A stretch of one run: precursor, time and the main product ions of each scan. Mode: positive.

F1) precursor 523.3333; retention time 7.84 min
521.211; 1000
521.346; 784
105.033; 341
479.390; 254
485.374; 141
299.231; 135
487.374; 124
177.088; 114
248.157; 114
510.460; 114
161.128; 108
195.103; 108
309.270; 108
311.154; 108
486.381; 108
520.653; 108
229.134; 103
247.146; 103
291.261; 103
314.276; 103
283.171; 92
365.186; 76
507.357; 76
507.406; 76

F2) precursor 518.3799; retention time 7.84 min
483.364; 1000
227.124; 549
177.088; 354
484.372; 315
245.136; 294
313.272; 285
228.125; 134
178.091; 121
105.031; 117
314.273; 117
377.193; 108
125.093; 104
189.113; 95
246.140; 80
482.352; 71
483.436; 69
483.292; 65
235.086; 58
243.122; 58
98.104; 56
157.100; 52
229.128; 52
315.264; 50
136.013; 48
331.287; 48
97.098; 43
505.343; 43
107.082; 41

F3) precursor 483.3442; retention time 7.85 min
171.101; 1000
435.364; 810
141.110; 642
227.126; 467
239.237; 314
480.384; 314
239.151; 307
330.297; 292
125.094; 285
107.083; 277
436.373; 255
189.112; 248
267.142; 241
445.357; 234
481.348; 204
263.141; 197
466.383; 197
190.117; 190
188.897; 183
191.119; 183
399.197; 183
97.101; 175
322.114; 175
137.003; 168
337.100; 168
409.347; 168
197.074; 161
197.219; 161

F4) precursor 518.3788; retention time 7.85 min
483.364; 1000
227.124; 700
245.135; 472
313.271; 427
484.370; 260
177.089; 255
105.031; 156
228.128; 113
314.275; 104
485.369; 99
107.084; 93
377.196; 83
481.340; 81
166.987; 61
125.093; 59
123.118; 56
246.139; 56
93.068; 54
178.093; 50
515.393; 50
481.083; 47
245.078; 45
246.054; 45
327.219; 45
153.099; 43
171.097; 43
375.233; 43
378.201; 43

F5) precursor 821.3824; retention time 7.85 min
617.291; 1000
578.297; 622
599.280; 521
177.089; 371
618.290; 299
600.287; 281
129.050; 269
105.032; 257
495.253; 227
619.292; 210
601.272; 198
817.397; 198
241.101; 192
345.129; 180
577.296; 180
819.393; 180
579.307; 174
399.174; 168
818.411; 168
161.138; 162
365.137; 162
506.260; 156
684.342; 156
817.557; 156
107.083; 150
539.335; 150
105.072; 144
496.271; 144

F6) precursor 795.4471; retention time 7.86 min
455.226; 1000
337.103; 522
577.299; 511
365.137; 378
793.564; 345
709.412; 300
145.096; 278
225.152; 267
365.170; 267
283.945; 256
288.188; 256
338.115; 256
483.274; 256
523.286; 256
669.342; 256
105.068; 244
216.124; 244
265.079; 244
295.689; 244
526.353; 244
101.056; 233
105.030; 222
177.100; 222
199.117; 222
215.067; 222
218.930; 222
303.199; 222
369.250; 222

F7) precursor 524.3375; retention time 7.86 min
521.214; 1000
522.212; 516
336.184; 258
509.401; 250
522.344; 242
177.110; 202
223.095; 202
337.096; 194
365.132; 185
285.276; 177
414.176; 177
445.812; 177
507.988; 177
411.272; 169
507.451; 169
161.982; 161
183.097; 161
283.181; 161
221.127; 153
257.233; 153
460.029; 153
462.326; 153
339.293; 145
507.417; 145
521.320; 137
522.590; 137
485.380; 129
479.388; 113

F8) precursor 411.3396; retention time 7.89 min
409.102; 1000
135.043; 938
177.090; 938
105.033; 781
148.115; 781
161.127; 781
185.981; 750
409.259; 750
387.252; 719
105.068; 688
123.118; 688
183.116; 688
251.045; 688
107.046; 625
133.098; 625
178.090; 625
273.028; 625
275.268; 625
284.951; 625
293.039; 625
389.203; 625
395.275; 625
159.105; 594
275.133; 594
394.348; 563
109.100; 531
409.314; 500

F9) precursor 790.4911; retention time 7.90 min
773.505; 1000
756.498; 656
129.053; 562
111.043; 542
629.361; 542
755.499; 542
301.199; 469
341.263; 417
337.101; 396
215.123; 375
369.147; 354
449.323; 344
401.212; 323
416.237; 323
429.251; 323
774.516; 323
415.232; 312
430.243; 292
710.372; 292
327.244; 281
644.368; 281
669.413; 281
109.065; 271
688.438; 271
323.965; 260
476.370; 260
557.302; 260
630.346; 260

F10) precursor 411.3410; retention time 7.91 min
177.090; 1000
287.898; 452
147.124; 419
279.164; 419
105.068; 403
165.168; 403
179.105; 403
395.362; 403
329.120; 387
371.278; 387
409.315; 387
105.029; 371
151.145; 371
178.093; 371
195.122; 371
220.094; 371
271.154; 371
227.122; 355
408.173; 355
178.016; 339
231.209; 339
273.165; 339
279.095; 339
301.139; 339
377.177; 339
396.430; 339
119.086; 323
148.120; 323

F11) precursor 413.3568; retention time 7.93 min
411.359; 1000
395.363; 207
177.089; 131
396.354; 125
105.069; 111
151.118; 92
183.102; 85
365.204; 85
396.390; 85
117.070; 82
170.104; 82
212.150; 79
133.096; 75
273.168; 75
208.135; 72
236.242; 72
297.216; 72
131.078; 69
142.158; 69
172.113; 69
178.089; 69
213.159; 69
269.219; 69
175.147; 66
211.150; 66
242.196; 66
313.195; 66
345.042; 66

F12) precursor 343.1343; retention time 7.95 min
163.074; 1000
105.033; 285
164.075; 110
314.248; 46
223.132; 44
106.035; 42
123.080; 42
162.101; 42
328.082; 42
341.196; 42
211.167; 39
281.948; 39
327.179; 39

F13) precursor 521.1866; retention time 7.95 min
519.376; 1000
451.489; 857
205.200; 686
328.291; 686
482.086; 686
239.164; 657
109.063; 629
483.367; 629
105.027; 600
459.377; 600
213.104; 571
229.143; 571
283.171; 571
294.176; 571
478.044; 571
177.120; 543
247.888; 543
519.338; 372

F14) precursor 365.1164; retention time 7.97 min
149.021; 1000
243.096; 344
161.131; 175
133.102; 153
196.121; 143
325.043; 138
363.178; 138
105.030; 127
121.029; 127
111.118; 122
145.106; 122
161.161; 116
99.115; 111
159.115; 111
233.075; 111
131.082; 106
149.125; 106
150.024; 106
265.142; 106
142.078; 101
147.119; 101
153.065; 101
244.099; 101
247.245; 101
261.254; 101
363.272; 101
119.083; 79
157.101; 74

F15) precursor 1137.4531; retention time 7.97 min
1135.680; 1000
349.309; 960
119.083; 880
1017.468; 880
176.145; 840
287.069; 840
815.367; 840
971.849; 840
298.173; 800
797.719; 800
178.093; 760
1060.512; 760
1096.079; 760
1135.774; 760
485.281; 640

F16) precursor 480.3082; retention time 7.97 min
177.089; 1000
178.092; 190
341.269; 161
129.051; 142
105.031; 108
201.112; 100
269.213; 95
435.358; 87
463.317; 82
435.533; 79
101.060; 66
123.040; 66
343.271; 61
141.114; 58
172.071; 58
123.113; 55
133.098; 55
338.170; 55
189.102; 50
259.099; 50
239.149; 42

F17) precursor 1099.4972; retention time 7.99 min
177.089; 1000
377.193; 613
577.298; 313
777.403; 241
778.404; 181
105.032; 177
178.092; 149
378.197; 139
201.110; 105
578.302; 101
111.042; 89
183.099; 70
977.508; 69
255.156; 68
923.457; 56
123.041; 53
905.452; 51
978.520; 50
129.053; 33
906.455; 32
401.210; 31
165.086; 28
106.035; 27
505.241; 27
383.203; 25
202.114; 25
379.199; 24
779.404; 24

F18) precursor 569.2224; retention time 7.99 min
177.088; 1000
105.032; 309
485.274; 264
377.197; 219
385.109; 219
551.453; 202
567.400; 185
341.108; 152
529.231; 152
561.188; 152
129.056; 146
284.256; 146
223.169; 140
400.698; 140
193.059; 135
328.182; 135
400.243; 135
500.243; 135
559.293; 135
175.070; 129
551.170; 129
215.098; 124
257.065; 124
282.309; 124
300.150; 124
361.086; 124
400.203; 124
498.262; 124

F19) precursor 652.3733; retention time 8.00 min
177.089; 1000
313.236; 628
337.103; 619
377.194; 577
314.237; 223
513.342; 197
635.377; 171
178.091; 166
105.031; 165
129.052; 154
201.106; 142
378.196; 137
338.106; 134
523.260; 78
123.041; 68
111.043; 65
505.243; 62
636.389; 55
379.194; 51
514.342; 51
101.057; 45
515.348; 45
183.097; 44
339.109; 43
615.437; 39
461.360; 38
649.404; 37
179.091; 36

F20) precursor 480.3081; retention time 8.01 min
177.089; 1000
105.033; 193
178.093; 163
341.268; 91
269.209; 72
342.266; 65
123.043; 35
239.140; 35
129.053; 31
305.137; 30
463.302; 25
101.061; 23

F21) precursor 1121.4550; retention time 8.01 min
177.090; 1000
545.230; 791
746.344; 538
745.337; 532
1118.581; 513
1117.589; 487
600.290; 430
178.093; 424
1000.483; 424
377.195; 392
999.497; 297
599.274; 266
105.032; 259
800.396; 241
547.228; 234
799.385; 234
1116.574; 228
378.195; 215
399.186; 215
546.241; 209
423.198; 196
578.308; 196
1119.585; 190
401.224; 171
826.889; 171
165.092; 165
175.068; 165
577.297; 165

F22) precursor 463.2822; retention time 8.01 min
177.089; 1000
105.031; 272
341.265; 118
129.051; 115
342.267; 73
106.036; 68
270.218; 68
178.094; 55
233.078; 41
427.270; 41
111.042; 39
123.043; 39
199.078; 39
162.088; 37
185.150; 37
171.079; 36
101.057; 34
309.277; 34
112.902; 32
365.135; 32
460.417; 32
461.313; 32
121.096; 31
149.021; 31
249.179; 31
269.209; 31
337.856; 31
447.275; 31

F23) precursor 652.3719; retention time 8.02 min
337.102; 1000
338.103; 372
177.089; 319
313.235; 317
377.192; 239
635.371; 111
105.033; 89
201.107; 76
101.058; 73
523.241; 71
314.244; 66
636.384; 66
485.296; 49
202.110; 44
508.414; 42
548.550; 42
161.052; 40
261.103; 38
183.097; 36
184.072; 36
233.151; 36
335.769; 36
377.297; 36
632.925; 36
123.005; 35
195.100; 35
228.112; 35
401.198; 35

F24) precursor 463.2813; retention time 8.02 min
177.089; 1000
105.032; 264
178.094; 202
129.051; 140
341.266; 101
269.208; 77
342.269; 73
443.360; 65
147.067; 60
179.098; 60
123.042; 52
376.005; 52
380.242; 47
239.145; 45
158.965; 43
270.205; 43
283.138; 39
299.228; 39
111.047; 37
227.050; 37
427.372; 37
106.032; 36
192.907; 36
337.102; 30
449.345; 30

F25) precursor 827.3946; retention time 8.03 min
485.286; 1000
486.290; 295
365.136; 155
487.287; 135
177.089; 69
119.083; 68
176.032; 44
341.263; 44
122.061; 41
129.056; 41
173.153; 41
577.299; 41
619.349; 39
620.344; 39
723.601; 39
369.216; 37
259.138; 36
285.179; 36
366.138; 36
417.757; 36
535.364; 36
577.268; 36
824.440; 36
257.065; 34
513.921; 34
581.908; 34
793.547; 34
823.623; 34

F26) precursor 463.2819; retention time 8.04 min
177.089; 1000
105.032; 165
341.265; 158
178.091; 98
342.264; 90
111.041; 60
269.207; 60
106.043; 47
129.051; 40
179.094; 37
83.035; 33
123.038; 32
159.120; 28
202.891; 28
124.046; 27
141.160; 27
178.138; 27
279.068; 27
147.072; 26
430.317; 25
139.140; 24
177.020; 24
190.046; 24
263.066; 24
366.124; 24
461.309; 24
461.340; 20

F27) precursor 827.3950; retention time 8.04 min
485.284; 1000
486.287; 364
365.133; 107
487.293; 66
491.319; 48
366.130; 43
177.086; 40
397.222; 40
577.292; 40
235.208; 39
337.191; 33
358.212; 32
111.042; 31
184.988; 29
440.222; 29
337.111; 28
375.658; 28
426.022; 28
458.734; 28
141.108; 27
176.985; 27
265.202; 25
278.945; 25
295.190; 25
336.275; 25
370.217; 25
377.197; 25
516.303; 25

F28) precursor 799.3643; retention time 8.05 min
485.285; 1000
486.286; 327
337.111; 112
487.301; 78
385.236; 61
553.305; 61
763.559; 61
335.214; 59
352.841; 59
425.267; 59
670.536; 59
557.912; 56
253.944; 54
366.130; 54
787.497; 54
177.089; 51
279.204; 51
481.414; 51
579.225; 51
673.206; 51
797.102; 51
105.032; 49
130.051; 49
184.067; 49
444.277; 49
507.236; 49
178.879; 46
345.208; 46

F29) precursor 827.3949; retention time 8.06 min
485.285; 1000
486.288; 363
365.132; 154
578.295; 59
487.296; 50
337.108; 48
366.151; 48
367.146; 46
259.093; 44
363.276; 43
767.476; 43
791.007; 43
215.062; 41
463.297; 41
485.421; 41
485.997; 41
493.326; 41
111.045; 39
301.008; 39
489.298; 39
698.888; 39
191.023; 37
298.733; 37
577.337; 37
599.428; 37
229.932; 35
279.038; 35
559.943; 35

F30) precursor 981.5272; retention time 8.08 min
641.317; 1000
369.152; 691
709.406; 500
152.085; 412
273.162; 397
563.343; 397
441.215; 353
393.257; 338
958.040; 338
977.610; 338
472.254; 324
510.297; 324
695.352; 324
978.626; 324
602.845; 309
209.077; 294
267.106; 294
401.204; 294
589.409; 294
623.418; 294
671.376; 294
129.058; 279
265.134; 279
269.030; 279
475.309; 279
337.098; 265
641.396; 265
978.710; 265

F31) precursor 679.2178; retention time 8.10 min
365.133; 1000
337.103; 469
366.136; 387
338.105; 196
677.442; 48
366.196; 42
367.140; 34
251.037; 32
207.791; 31
111.045; 30
279.218; 28
186.864; 27
273.158; 27
365.033; 27
270.251; 26
397.749; 26
476.758; 26
123.118; 25
227.134; 25
244.102; 25
262.126; 25
284.696; 25
368.151; 25
663.423; 25
670.006; 25
135.036; 23
222.958; 23
299.252; 23

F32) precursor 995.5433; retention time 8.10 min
724.396; 1000
991.632; 931
990.636; 896
216.051; 827
509.313; 827
233.175; 793
287.175; 793
438.380; 793
470.244; 793
992.524; 793
111.040; 759
577.361; 759
291.200; 724
377.189; 724
399.281; 724
717.581; 724
869.463; 724
923.553; 724
128.109; 690
476.328; 690
510.303; 690
679.618; 690
870.452; 690
439.255; 655
506.390; 655
569.273; 655
656.341; 655
872.736; 655

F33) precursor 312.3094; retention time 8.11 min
149.058; 1000
207.133; 200
310.138; 185
105.031; 178
125.093; 170
155.071; 170
131.083; 163
257.221; 163
169.153; 155
257.112; 155
159.110; 141
243.165; 141

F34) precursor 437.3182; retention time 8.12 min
121.099; 1000
109.100; 770
239.143; 721
213.122; 508
133.077; 492
393.088; 459
135.110; 410
176.151; 410
223.146; 410
390.281; 410
157.101; 393
184.885; 393
351.136; 393
137.093; 377
369.254; 377
399.265; 377
183.137; 361
186.098; 361
265.138; 361
392.342; 361
218.942; 344
251.047; 344
279.174; 344
322.925; 344
147.112; 328
149.094; 328
199.190; 328
214.998; 328

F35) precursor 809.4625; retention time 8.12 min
111.042; 1000
577.308; 622
177.092; 578
265.164; 556
382.988; 556
470.245; 556
591.351; 556
724.445; 556
348.982; 533
365.139; 511
201.111; 489
231.010; 489
380.005; 489
538.310; 489
568.414; 489
601.329; 489
366.147; 466
381.247; 466
115.072; 444
129.056; 444
137.128; 444
771.646; 444
777.539; 444
184.882; 422
213.113; 422
283.258; 422
301.198; 422
395.053; 422

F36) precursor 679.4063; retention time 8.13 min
365.134; 1000
337.103; 762
366.135; 388
338.107; 93
677.427; 54
367.143; 44
368.144; 44
676.504; 42
283.257; 37
291.197; 34
437.336; 34
339.108; 31
373.330; 31
208.147; 29
552.356; 28
110.102; 27
171.108; 27
291.231; 26
343.227; 26
496.263; 26
646.866; 26
677.493; 26
158.096; 24
269.712; 24
84.930; 23
149.091; 23
227.128; 23
338.199; 23

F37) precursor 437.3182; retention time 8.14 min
239.143; 1000
419.332; 905
149.098; 762
399.047; 738
137.128; 690
189.159; 667
252.059; 667
399.245; 643
394.240; 595
353.147; 571
135.077; 548
187.114; 548
161.128; 524
213.121; 524
424.329; 524
165.158; 500
216.145; 500
159.113; 476
170.986; 476
203.169; 476
221.033; 476
269.219; 476
421.351; 476
105.064; 452
157.101; 452
205.157; 452
221.139; 452
245.038; 452

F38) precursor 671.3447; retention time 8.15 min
638.484; 1000
269.878; 806
483.357; 667
561.401; 667
104.983; 639
139.070; 639
469.346; 639
652.496; 639
105.029; 611
163.068; 611
177.086; 611
414.216; 611
424.370; 611
549.367; 611
619.432; 611
634.491; 611
249.116; 583
251.144; 583
274.009; 583
366.158; 583
370.271; 583
449.333; 583
503.312; 583
106.034; 556
365.135; 556
661.853; 556
151.118; 528
281.201; 528

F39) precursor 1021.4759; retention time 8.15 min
799.387; 1000
817.393; 586
177.082; 391
800.394; 391
818.400; 385
882.374; 284
881.374; 272
778.409; 266
105.028; 242
255.157; 213
384.210; 189
1000.548; 189
477.251; 177
777.397; 172
819.401; 172
546.240; 166
801.379; 166
445.196; 160
1017.492; 160
379.196; 154
559.224; 154
617.290; 154
678.351; 154
779.420; 154
336.198; 148
175.010; 142
405.211; 142
499.286; 142

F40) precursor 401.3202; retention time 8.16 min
399.306; 1000
292.270; 750
291.267; 708
399.247; 680
119.084; 611
383.336; 500
231.206; 375
201.114; 361
344.141; 347
95.091; 333
175.107; 333
175.144; 333
263.270; 333
129.121; 320
135.117; 320
93.068; 306
103.052; 306
337.110; 292
381.965; 292
385.318; 292
121.096; 278
339.341; 278
159.110; 264
163.031; 264
205.112; 264
217.154; 264
219.142; 264
233.081; 264

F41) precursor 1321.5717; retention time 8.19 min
177.088; 1000
999.488; 613
1317.682; 558
745.341; 432
945.435; 397
377.192; 367
378.197; 367
746.341; 281
1000.503; 266
1316.686; 266
105.031; 251
255.158; 251
1318.687; 251
599.277; 236
799.387; 226
747.335; 216
1319.699; 196
778.422; 166
800.394; 161
383.211; 146
947.458; 141
1145.582; 141
1199.589; 141
1319.199; 141
203.118; 136
379.200; 136
1319.019; 136
111.040; 126

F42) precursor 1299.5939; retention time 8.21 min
177.089; 1000
377.194; 945
378.198; 248
577.304; 182
105.031; 176
977.508; 161
201.110; 150
255.159; 133
178.095; 121
383.200; 108
578.300; 108
777.409; 108
1177.599; 97
1123.570; 91
401.217; 85
123.044; 80
906.453; 76
905.450; 70
1105.548; 70
778.413; 68
273.163; 62
505.239; 61
978.495; 55
183.098; 53
111.042; 51
579.316; 49
602.323; 49
1178.636; 47

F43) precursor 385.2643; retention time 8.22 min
245.129; 1000
383.357; 367
131.083; 276
329.315; 276
369.330; 276
171.116; 255
349.198; 255
352.083; 255
163.077; 235
117.012; 214
187.111; 214
313.269; 214
95.081; 204
342.193; 204
383.281; 204
163.143; 194
195.181; 194
286.147; 194
371.293; 194
383.319; 194
338.346; 163

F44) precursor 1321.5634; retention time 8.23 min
177.089; 1000
378.196; 673
1317.688; 520
599.283; 418
1199.597; 418
178.094; 398
377.195; 388
945.445; 378
1318.676; 378
202.113; 357
946.436; 316
799.385; 286
999.563; 276
386.204; 255
771.353; 255
305.131; 245
1000.508; 245
1200.608; 245
105.031; 235
111.042; 235
999.490; 235
1022.778; 235
945.723; 225
1022.542; 214
1319.687; 214
578.297; 204
1145.566; 204
1201.613; 204

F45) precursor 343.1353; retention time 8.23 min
163.074; 1000
105.031; 475
164.078; 275
146.994; 75
165.077; 72
341.153; 72
121.062; 67
145.097; 67
106.036; 64
184.080; 64
311.217; 61
209.109; 58
111.078; 55
341.244; 55
307.188; 52
327.064; 49

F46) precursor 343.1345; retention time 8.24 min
163.074; 1000
105.032; 418
164.075; 103
309.205; 69
341.277; 57
140.983; 43
222.060; 43
325.222; 43
123.080; 41
180.981; 39
259.096; 39
261.261; 39
273.184; 39
91.048; 37
106.035; 37
211.167; 37
117.975; 35
212.185; 35
339.180; 35
213.139; 34
311.210; 34
327.072; 32

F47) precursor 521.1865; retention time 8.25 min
519.321; 1000
269.722; 694
334.233; 639
160.115; 611
177.088; 611
180.892; 611
379.196; 611
439.244; 611
405.843; 583
105.070; 556
148.994; 556
177.118; 556
179.089; 528
215.172; 528
312.292; 528
353.850; 528
463.340; 528
519.364; 444

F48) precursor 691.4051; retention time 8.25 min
397.220; 1000
653.460; 896
227.126; 882
483.362; 486
416.238; 479
415.230; 340
313.278; 306
484.369; 306
97.100; 285
228.134; 278
107.084; 257
171.096; 243
189.107; 243
229.125; 236
654.464; 215
655.483; 215
353.080; 181
688.498; 181
117.068; 167
247.882; 160
215.140; 153
230.140; 153
270.140; 153
381.107; 153
415.184; 153
92.056; 146
137.128; 146
165.084; 146

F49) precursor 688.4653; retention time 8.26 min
227.126; 1000
397.218; 982
415.229; 827
653.459; 604
483.364; 579
654.461; 447
416.232; 357
484.373; 275
398.222; 245
171.097; 179
125.092; 176
228.131; 153
686.387; 138
313.263; 115
189.113; 102
399.225; 92
685.396; 92
685.457; 92
485.365; 79
239.234; 74
97.097; 71
414.237; 71
89.121; 69
124.909; 66
230.213; 66
400.248; 66
330.988; 64
325.197; 61

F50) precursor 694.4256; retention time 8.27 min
337.103; 1000
381.108; 658
416.229; 521
363.299; 507
398.217; 438
691.457; 425
679.497; 411
692.473; 356
558.119; 342
183.124; 329
186.079; 329
345.910; 329
125.098; 315
321.240; 315
485.335; 315
109.103; 301
349.257; 301
629.409; 301
119.086; 288
270.719; 288
493.406; 288
284.153; 274
369.246; 274
454.748; 274
624.416; 274
691.495; 274
211.094; 260
263.118; 260

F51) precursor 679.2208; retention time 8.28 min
365.134; 1000
337.103; 546
366.138; 185
338.105; 78
177.090; 64
105.032; 60
367.138; 59
341.265; 40
676.591; 38
145.096; 36
677.465; 36
315.734; 35
677.577; 35
676.455; 32
147.045; 30
149.094; 30
390.805; 30
317.173; 29
353.229; 29
377.190; 29
455.194; 29
124.046; 28
157.021; 28
165.084; 26
311.190; 26
102.058; 25
123.041; 25
128.059; 25

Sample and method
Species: Homo sapiens
Acquired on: maXis
Material: skin swab
Data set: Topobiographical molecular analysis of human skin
